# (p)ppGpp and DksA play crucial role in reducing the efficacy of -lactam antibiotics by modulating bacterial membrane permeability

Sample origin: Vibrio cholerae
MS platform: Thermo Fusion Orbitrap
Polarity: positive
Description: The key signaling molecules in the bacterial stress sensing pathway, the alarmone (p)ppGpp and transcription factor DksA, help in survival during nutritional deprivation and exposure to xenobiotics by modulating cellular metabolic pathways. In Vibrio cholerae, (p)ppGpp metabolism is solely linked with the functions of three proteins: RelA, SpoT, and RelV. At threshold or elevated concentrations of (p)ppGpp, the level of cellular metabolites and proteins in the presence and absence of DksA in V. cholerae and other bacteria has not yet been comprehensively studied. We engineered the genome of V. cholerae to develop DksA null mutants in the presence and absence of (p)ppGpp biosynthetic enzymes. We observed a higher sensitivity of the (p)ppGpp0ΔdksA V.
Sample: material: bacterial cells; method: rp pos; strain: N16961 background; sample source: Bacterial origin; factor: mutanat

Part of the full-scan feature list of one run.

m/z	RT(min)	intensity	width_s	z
153.007	8.23	5.3e3	27	-
181.086	8.23	4.8e3	96	-
151.005	8.23	4.5e3	28	-
545.317	8.26	2.6e4	9	2
229.051	8.26	2.5e4	11	-
247.085	8.26	2.0e4	7	-
273.073	8.26	1.0e4	16	-
229.144	8.26	5.3e3	12	-
229.180	8.26	4.8e3	12	-
280.097	8.26	4.2e3	20	-
586.834	8.29	3.5e4	11	2
125.096	8.29	3.4e4	215	-
578.321	8.29	9.9e3	7	-
238.079	8.29	6.1e3	11	-
195.102	8.29	5.6e3	12	-
223.094	8.32	3.1e4	7	-
151.112	8.32	3.1e4	62	-
123.117	8.32	3.0e4	23	-
191.104	8.32	2.7e4	12	-
169.122	8.32	2.7e4	28	-
133.101	8.32	1.2e4	18	-
191.972	8.32	1.2e4	128	-
606.871	8.32	9.9e3	9	-
142.949	8.32	7.2e3	83	-
203.128	8.35	2.5e4	9	-
189.112	8.35	1.8e4	9	-
628.383	8.35	1.4e4	9	-
171.101	8.35	1.3e4	34	-
181.071	8.35	1.0e4	25	-
159.969	8.35	8.8e3	89	-
253.216	8.35	7.6e3	89	-
177.007	8.35	7.1e3	30	-
144.981	8.35	6.5e3	122	-
250.201	8.35	4.5e3	27	-
290.269	8.38	1.4e4	28	-
163.061	8.38	1.2e4	20	-
209.117	8.38	1.2e4	27	-
644.361	8.38	8.5e3	7	-
128.071	8.38	6.4e3	25	-
677.364	8.41	3.5e4	9	2
655.351	8.41	3.2e4	11	2
674.887	8.41	3.1e4	9	2
227.125	8.41	3.1e4	9	-
136.022	8.41	2.1e4	21	-
650.396	8.41	1.5e4	9	2
672.409	8.41	1.3e4	7	-
442.912	8.41	1.1e4	7	-
677.395	8.43	3.1e4	9	2
696.900	8.43	2.8e4	9	2
699.378	8.43	2.7e4	7	2
472.264	8.43	2.3e4	7	3
195.065	8.43	2.3e4	11	-
195.099	8.43	2.1e4	21	-
459.240	8.43	1.6e4	7	-
474.249	8.43	1.2e4	7	-
159.982	8.43	1.0e4	89	-
166.036	8.43	8.9e3	39	-
457.922	8.43	8.8e3	7	-
134.038	8.43	5.7e3	133	-
167.023	8.43	5.0e3	11	-
699.409	8.46	2.9e4	9	2
486.938	8.46	2.4e4	7	3
205.988	8.46	2.3e4	105	-
718.913	8.46	2.2e4	11	2
488.590	8.46	2.0e4	7	-
485.287	8.46	1.7e4	7	-
694.422	8.46	1.0e4	7	-
143.997	8.46	6.6e3	89	-
178.964	8.46	5.7e3	20	-
180.051	8.49	2.7e4	44	-
501.614	8.49	2.2e4	7	3
721.422	8.49	2.1e4	9	-
721.391	8.49	1.6e4	7	2
503.266	8.49	1.5e4	7	3
362.254	8.49	1.2e4	11	-
740.926	8.49	1.2e4	7	-
221.116	8.49	5.7e3	25	-
158.013	8.49	5.3e3	18	-
299.247	8.49	4.6e3	12	-
192.944	8.49	4.5e3	12	-
516.290	8.52	2.0e4	5	3
202.033	8.52	1.7e4	23	-
743.404	8.52	1.4e4	7	-
517.941	8.52	1.3e4	7	-
455.131	8.52	9.1e3	9	-
243.099	8.52	6.9e3	7	-
104.079	8.52	6.8e3	73	-
421.322	8.52	6.1e3	16	-
996.500	8.55	2.5e4	7	1
529.313	8.55	7.3e3	7	-
153.007	8.55	5.5e3	16	-
471.126	8.58	2.1e4	9	-
405.246	8.58	1.4e4	9	-
173.985	8.58	9.2e3	78	-
282.279	8.58	6.0e3	64	-
154.965	8.58	5.3e3	30	-
191.104	8.61	2.3e4	11	-
104.963	8.61	2.1e4	103	-
130.963	8.61	1.7e4	126	-
285.191	8.61	1.4e4	248	-
